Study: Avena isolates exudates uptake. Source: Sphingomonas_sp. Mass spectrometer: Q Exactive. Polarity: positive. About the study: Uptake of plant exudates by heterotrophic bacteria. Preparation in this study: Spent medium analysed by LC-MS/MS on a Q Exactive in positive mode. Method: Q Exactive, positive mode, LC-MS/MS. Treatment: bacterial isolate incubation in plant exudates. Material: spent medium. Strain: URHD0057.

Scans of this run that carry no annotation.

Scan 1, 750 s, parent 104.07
53.040 : 3; 58.066 : 3; 69.034 : 34; 70.066 : 2; 73.074 : 2; 78.932 : 2; 86.061 : 44; 87.045 : 100; 104.071 : 5

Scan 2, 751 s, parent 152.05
58.066 : 22; 59.074 : 29; 77.052 : 2; 134.060 : 3; 152.048 : 100

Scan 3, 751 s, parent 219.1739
57.034 : 13; 103.039 : 32; 193.009 : 7; 200.033 : 6; 219.174 : 100

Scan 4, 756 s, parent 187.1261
83.086 : 14; 88.022 : 100; 104.993 : 9; 105.048 : 2; 187.127 : 44

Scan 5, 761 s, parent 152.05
58.066 : 26; 59.074 : 29; 134.060 : 3; 152.048 : 100

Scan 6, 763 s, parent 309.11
50.964 : 2; 59.061 : 35; 60.057 : 100; 76.899 : 3; 99.948 : 3; 232.189 : 3; 237.086 : 10; 263.805 : 3; 294.104 : 3; 309.107 : 11

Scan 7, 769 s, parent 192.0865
88.040 : 34; 132.066 : 100; 146.081 : 94; 158.901 : 7; 192.087 : 51

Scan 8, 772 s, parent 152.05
52.994 : 3; 58.066 : 30; 59.074 : 33; 109.904 : 3; 152.048 : 100

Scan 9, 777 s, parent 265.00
87.045 : 4; 223.978 : 6; 230.102 : 9; 241.988 : 26; 248.114 : 100; 248.949 : 4; 256.004 : 6; 265.003 : 18

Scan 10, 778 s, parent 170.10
72.045 : 47; 83.086 : 9; 89.072 : 100; 170.097 : 79

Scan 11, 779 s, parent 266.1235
86.061 : 8; 87.045 : 4; 98.061 : 15; 104.071 : 4; 116.071 : 12; 182.081 : 11; 230.103 : 19; 248.113 : 100; 249.117 : 4; 266.124 : 23

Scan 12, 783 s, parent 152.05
54.246 : 2; 58.066 : 29; 59.074 : 32; 59.549 : 2; 60.125 : 2; 78.188 : 3; 104.799 : 3; 138.616 : 3; 152.048 : 100

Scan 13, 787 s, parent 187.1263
83.086 : 17; 88.022 : 100; 104.993 : 3; 168.910 : 2; 187.127 : 44

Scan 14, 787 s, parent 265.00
115.061 : 8; 155.092 : 10; 175.147 : 9; 223.750 : 8; 223.977 : 18; 230.104 : 12; 231.141 : 8; 241.988 : 80; 248.114 : 100; 265.004 : 54

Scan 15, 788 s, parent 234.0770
59.539 : 4; 91.633 : 4; 91.804 : 4; 112.074 : 35; 130.437 : 4; 144.993 : 100; 234.078 : 53

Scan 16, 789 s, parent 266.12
86.061 : 5; 87.045 : 5; 95.944 : 4; 98.061 : 6; 104.071 : 5; 113.865 : 4; 182.081 : 4; 230.103 : 10; 241.988 : 9; 248.113 : 100

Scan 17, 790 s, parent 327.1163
98.985 : 100; 147.019 : 5; 174.992 : 32; 208.058 : 7; 327.116 : 26

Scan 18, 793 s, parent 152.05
55.250 : 2; 58.066 : 26; 59.074 : 31; 84.383 : 3; 89.190 : 3; 152.048 : 100

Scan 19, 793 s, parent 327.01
56.926 : 4; 98.985 : 100; 164.990 : 5; 174.993 : 39; 206.083 : 5; 248.748 : 5; 295.290 : 5

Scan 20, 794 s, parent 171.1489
70.077 : 2; 72.045 : 55; 83.086 : 11; 89.072 : 100; 171.150 : 99

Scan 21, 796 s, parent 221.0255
62.983 : 11; 87.978 : 33; 98.976 : 2; 105.004 : 15; 116.987 : 3; 117.988 : 58; 140.002 : 2; 160.994 : 100; 161.859 : 2; 221.026 : 4

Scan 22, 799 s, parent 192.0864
56.050 : 3; 61.992 : 3; 88.040 : 37; 98.061 : 4; 114.056 : 4; 116.072 : 5; 128.071 : 17; 132.066 : 90; 146.082 : 100; 192.087 : 60

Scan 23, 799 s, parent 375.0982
66.897 : 2; 83.022 : 100; 139.012 : 26; 199.044 : 81

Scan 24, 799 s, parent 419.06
71.086 : 5; 76.022 : 4; 85.102 : 8; 87.978 : 5; 110.019 : 3; 117.988 : 9; 149.023 : 5; 160.994 : 52; 221.026 : 100; 359.031 : 16

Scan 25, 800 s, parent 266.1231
86.061 : 7; 87.045 : 7; 97.029 : 5; 98.061 : 5; 192.947 : 5; 230.104 : 9; 241.988 : 17; 248.113 : 100; 259.095 : 5

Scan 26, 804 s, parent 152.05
58.066 : 25; 59.074 : 34; 78.112 : 2; 88.048 : 2; 134.061 : 2; 152.048 : 100

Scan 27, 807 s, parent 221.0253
62.983 : 7; 87.978 : 30; 105.004 : 16; 109.923 : 1; 117.988 : 50; 142.983 : 5; 160.994 : 100; 161.997 : 1; 178.021 : 1; 221.026 : 4

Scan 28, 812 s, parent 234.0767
88.022 : 8; 112.074 : 30; 144.993 : 100; 234.078 : 58

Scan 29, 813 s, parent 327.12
98.985 : 100; 129.909 : 4; 174.993 : 43; 243.044 : 4; 250.999 : 5; 327.117 : 58

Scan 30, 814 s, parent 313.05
72.976 : 8; 91.055 : 100; 149.024 : 40; 150.078 : 43; 169.843 : 7; 295.038 : 9; 313.052 : 57

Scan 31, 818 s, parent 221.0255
62.983 : 16; 87.978 : 26; 98.976 : 10; 105.004 : 8; 112.128 : 4; 117.988 : 44; 142.983 : 5; 160.994 : 100; 177.004 : 4

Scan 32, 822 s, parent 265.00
53.001 : 5; 86.061 : 79; 86.949 : 7; 181.098 : 41; 218.205 : 7; 223.978 : 43; 229.120 : 64; 241.988 : 100; 247.129 : 33; 256.004 : 23

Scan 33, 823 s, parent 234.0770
80.976 : 3; 112.074 : 38; 144.993 : 100; 160.139 : 4; 198.230 : 4; 212.858 : 5; 234.077 : 63

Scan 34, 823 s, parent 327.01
51.010 : 3; 59.924 : 4; 98.985 : 100; 154.932 : 4; 174.993 : 37; 197.871 : 5; 205.942 : 5

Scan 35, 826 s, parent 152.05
53.974 : 2; 54.070 : 2; 58.011 : 2; 58.066 : 26; 59.074 : 32; 142.169 : 2; 152.048 : 100

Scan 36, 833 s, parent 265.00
86.061 : 56; 93.939 : 6; 219.804 : 6; 223.978 : 25; 229.118 : 35; 241.988 : 100; 247.130 : 31; 256.003 : 27

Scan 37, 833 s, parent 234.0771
63.009 : 4; 112.074 : 28; 128.954 : 5; 133.092 : 4; 144.993 : 100; 234.077 : 44

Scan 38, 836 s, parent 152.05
58.066 : 28; 59.074 : 29; 123.032 : 2; 138.046 : 3; 152.048 : 100

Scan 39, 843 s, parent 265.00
61.015 : 4; 86.061 : 7; 174.973 : 5; 223.976 : 39; 229.119 : 7; 241.987 : 100; 256.003 : 25

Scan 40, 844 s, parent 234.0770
60.074 : 3; 112.074 : 29; 144.993 : 100; 234.077 : 55

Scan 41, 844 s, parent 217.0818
56.050 : 7; 58.066 : 14; 102.056 : 100; 143.082 : 35; 145.097 : 7; 155.070 : 15; 171.077 : 8; 173.082 : 15; 189.087 : 98; 217.083 : 22

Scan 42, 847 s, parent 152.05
58.066 : 25; 59.074 : 34; 66.026 : 2; 134.060 : 3; 152.048 : 100

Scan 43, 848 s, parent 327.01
98.985 : 100; 105.014 : 4; 174.993 : 27; 212.871 : 4; 277.819 : 4

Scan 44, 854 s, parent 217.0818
58.066 : 13; 102.056 : 92; 143.082 : 28; 145.097 : 6; 155.071 : 6; 171.076 : 12; 173.081 : 6; 189.087 : 100; 199.072 : 3; 217.082 : 16

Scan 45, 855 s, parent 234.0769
74.908 : 2; 83.071 : 3; 84.026 : 3; 112.074 : 31; 144.993 : 100; 176.855 : 3; 234.077 : 61

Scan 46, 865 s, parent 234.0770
88.023 : 3; 112.074 : 33; 137.867 : 3; 140.971 : 3; 144.993 : 100; 234.078 : 56

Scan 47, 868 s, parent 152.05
58.066 : 25; 59.074 : 29; 63.923 : 2; 79.878 : 2; 152.048 : 100

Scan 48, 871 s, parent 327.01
85.008 : 3; 98.985 : 100; 174.993 : 19; 250.999 : 4

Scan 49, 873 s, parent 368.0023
59.061 : 16; 121.074 : 5; 164.961 : 4; 249.977 : 5; 278.008 : 17; 321.998 : 6; 368.003 : 100

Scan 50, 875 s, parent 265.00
115.108 : 6; 223.977 : 35; 241.988 : 100; 256.004 : 43

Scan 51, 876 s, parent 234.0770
90.036 : 2; 112.074 : 25; 144.993 : 100; 145.996 : 3; 153.134 : 3; 234.078 : 57

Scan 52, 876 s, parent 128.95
55.055 : 11; 62.983 : 16; 84.045 : 10; 128.954 : 100

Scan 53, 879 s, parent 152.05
58.066 : 24; 59.074 : 28; 104.923 : 2; 152.048 : 100

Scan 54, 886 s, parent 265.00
162.876 : 5; 212.862 : 5; 223.977 : 41; 241.988 : 100; 248.861 : 6; 256.004 : 26; 265.004 : 77

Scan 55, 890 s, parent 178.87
88.022 : 11; 110.579 : 2; 121.821 : 2; 178.874 : 100

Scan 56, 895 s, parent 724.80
111.995 : 1; 136.941 : 100; 234.895 : 3; 234.918 : 66; 332.895 : 22; 430.871 : 1; 431.110 : 1; 519.729 : 1; 528.847 : 6; 579.498 : 2

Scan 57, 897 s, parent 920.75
103.956 : 2; 136.941 : 90; 202.017 : 2; 234.918 : 100; 280.901 : 2; 332.895 : 48; 430.873 : 3; 528.846 : 10; 626.826 : 3; 851.486 : 3

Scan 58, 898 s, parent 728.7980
136.941 : 100; 138.939 : 42; 217.013 : 5; 234.918 : 30; 236.916 : 56; 238.915 : 4; 334.892 : 20

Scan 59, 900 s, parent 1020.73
136.941 : 67; 138.939 : 8; 234.918 : 100; 235.921 : 6; 236.916 : 31; 332.895 : 45; 333.899 : 3; 334.893 : 23; 528.848 : 7; 530.844 : 8

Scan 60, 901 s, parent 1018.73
136.940 : 54; 234.917 : 100; 332.895 : 55; 333.898 : 1; 374.183 : 1; 430.870 : 5; 528.851 : 10; 626.820 : 6; 724.792 : 1; 982.782 : 1

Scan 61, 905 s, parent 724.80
136.941 : 100; 234.918 : 70; 332.895 : 23; 430.872 : 3; 528.851 : 5

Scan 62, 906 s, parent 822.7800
136.941 : 100; 137.944 : 1; 234.918 : 82; 235.921 : 1; 332.895 : 29; 430.871 : 3; 528.850 : 8; 626.827 : 1

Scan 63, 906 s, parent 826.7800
136.941 : 100; 138.938 : 56; 234.917 : 51; 235.922 : 8; 236.916 : 74; 238.914 : 7; 332.893 : 20; 334.893 : 24; 688.812 : 6; 714.804 : 6

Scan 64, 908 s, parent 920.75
136.941 : 91; 234.918 : 100; 235.920 : 2; 275.873 : 1; 332.895 : 38; 430.871 : 2; 528.847 : 6; 619.636 : 2; 626.824 : 7; 828.574 : 2

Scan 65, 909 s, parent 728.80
136.941 : 100; 138.938 : 52; 219.052 : 4; 234.918 : 38; 236.916 : 49; 238.915 : 6; 332.894 : 7; 334.892 : 6; 398.416 : 5; 696.271 : 5

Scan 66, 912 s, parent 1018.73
136.940 : 58; 212.864 : 1; 234.918 : 100; 309.811 : 1; 332.895 : 51; 430.871 : 8; 528.850 : 9; 626.825 : 7

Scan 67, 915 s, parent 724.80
136.941 : 100; 234.918 : 65; 235.922 : 1; 332.895 : 23; 430.873 : 1; 528.850 : 5

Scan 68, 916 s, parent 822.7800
136.941 : 100; 234.918 : 78; 266.175 : 1; 332.895 : 29; 430.872 : 2; 457.113 : 1; 466.146 : 1; 528.848 : 7; 538.557 : 1; 641.199 : 1

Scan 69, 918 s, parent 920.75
68.091 : 2; 136.941 : 88; 234.918 : 100; 274.058 : 2; 332.894 : 39; 430.873 : 2; 528.848 : 7; 626.825 : 6; 654.591 : 2; 787.716 : 2

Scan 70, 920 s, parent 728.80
136.941 : 100; 138.938 : 55; 206.008 : 6; 234.918 : 35; 236.915 : 44; 238.914 : 7; 334.893 : 13; 472.267 : 8; 512.069 : 8; 660.100 : 8

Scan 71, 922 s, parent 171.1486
52.919 : 2; 72.045 : 51; 83.086 : 13; 89.072 : 100; 171.150 : 91

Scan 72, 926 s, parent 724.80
136.941 : 100; 172.806 : 1; 234.918 : 64; 244.173 : 1; 332.894 : 21; 377.991 : 1; 430.871 : 2; 461.467 : 1; 528.848 : 6

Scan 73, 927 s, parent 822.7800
136.940 : 100; 162.809 : 2; 203.915 : 2; 234.917 : 85; 332.895 : 30; 416.511 : 2; 430.878 : 2; 480.705 : 2; 528.845 : 5; 748.546 : 2

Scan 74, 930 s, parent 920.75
136.941 : 80; 150.932 : 4; 234.917 : 100; 332.895 : 37; 350.232 : 3; 434.957 : 4; 528.847 : 7

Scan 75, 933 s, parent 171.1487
72.045 : 52; 83.086 : 7; 89.072 : 100; 114.962 : 3; 171.150 : 93

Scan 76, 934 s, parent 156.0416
74.097 : 19; 83.085 : 3; 92.025 : 3; 103.006 : 3; 103.885 : 3; 130.063 : 18; 138.996 : 3; 156.042 : 100

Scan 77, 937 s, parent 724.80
136.940 : 100; 176.876 : 14; 234.918 : 77; 238.897 : 4; 282.805 : 4; 332.896 : 24; 550.175 : 3

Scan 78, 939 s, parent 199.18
69.071 : 11; 74.097 : 100; 100.076 : 27; 111.117 : 11; 199.181 : 27

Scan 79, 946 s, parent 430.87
82.905 : 4; 136.941 : 100; 176.876 : 20; 178.874 : 5; 212.856 : 5; 234.918 : 52

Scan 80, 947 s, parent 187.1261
56.895 : 2; 83.087 : 13; 88.022 : 100; 112.073 : 2; 187.127 : 44

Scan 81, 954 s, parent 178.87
50.026 : 2; 72.068 : 2; 88.022 : 18; 178.874 : 100

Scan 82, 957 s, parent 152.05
58.066 : 29; 59.074 : 19; 89.023 : 4; 95.889 : 5; 152.048 : 100

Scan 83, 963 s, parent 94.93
59.000 : 7; 68.050 : 18; 94.930 : 100

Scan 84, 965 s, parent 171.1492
72.045 : 59; 83.086 : 13; 89.072 : 88; 114.962 : 2; 171.150 : 100

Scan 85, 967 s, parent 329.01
98.985 : 100; 174.993 : 22; 176.990 : 10; 249.854 : 4

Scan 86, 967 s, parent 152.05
51.819 : 2; 58.066 : 32; 59.074 : 31; 60.103 : 2; 65.797 : 2; 93.347 : 3; 95.847 : 3; 152.048 : 100

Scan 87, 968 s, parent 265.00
174.997 : 6; 223.977 : 37; 224.158 : 6; 241.988 : 100; 256.004 : 23

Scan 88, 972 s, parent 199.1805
69.071 : 13; 74.097 : 100; 75.101 : 2; 100.076 : 30; 111.117 : 11; 117.103 : 3; 157.975 : 2; 199.181 : 35

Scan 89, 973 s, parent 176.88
88.022 : 31; 89.954 : 12; 98.985 : 21; 149.024 : 100

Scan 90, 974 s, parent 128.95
55.055 : 59; 60.072 : 57; 62.983 : 100; 70.101 : 53

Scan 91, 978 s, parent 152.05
58.066 : 26; 59.074 : 41; 134.062 : 3; 152.048 : 100

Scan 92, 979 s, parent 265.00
55.072 : 4; 83.870 : 5; 116.991 : 5; 223.957 : 5; 223.976 : 39; 241.988 : 100; 256.004 : 12

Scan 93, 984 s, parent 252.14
59.050 : 8; 98.985 : 100; 104.108 : 33; 241.988 : 10; 252.144 : 25

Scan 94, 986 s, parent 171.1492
55.055 : 2; 72.045 : 50; 83.086 : 9; 89.072 : 100; 171.150 : 91

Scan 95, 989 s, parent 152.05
58.066 : 27; 59.074 : 30; 79.039 : 2; 152.048 : 100

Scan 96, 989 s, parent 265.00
214.950 : 5; 214.973 : 5; 223.977 : 34; 241.988 : 100; 256.004 : 28

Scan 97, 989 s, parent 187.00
59.991 : 2; 83.086 : 17; 84.082 : 3; 88.022 : 100; 104.993 : 57; 105.049 : 2; 124.902 : 2; 127.123 : 3; 128.954 : 2; 170.117 : 2

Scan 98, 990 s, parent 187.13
83.086 : 17; 88.022 : 100; 93.913 : 2; 104.993 : 87; 105.891 : 2; 127.124 : 4; 130.939 : 2; 142.070 : 2; 187.127 : 49

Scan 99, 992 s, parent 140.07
56.966 : 5; 71.952 : 3; 74.097 : 72; 98.976 : 71; 114.090 : 5; 116.986 : 58; 123.832 : 3; 132.886 : 3; 134.997 : 37; 140.069 : 100

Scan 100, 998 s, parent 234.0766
70.058 : 5; 112.074 : 29; 128.954 : 88; 129.913 : 6; 144.993 : 100; 189.872 : 6; 234.077 : 52
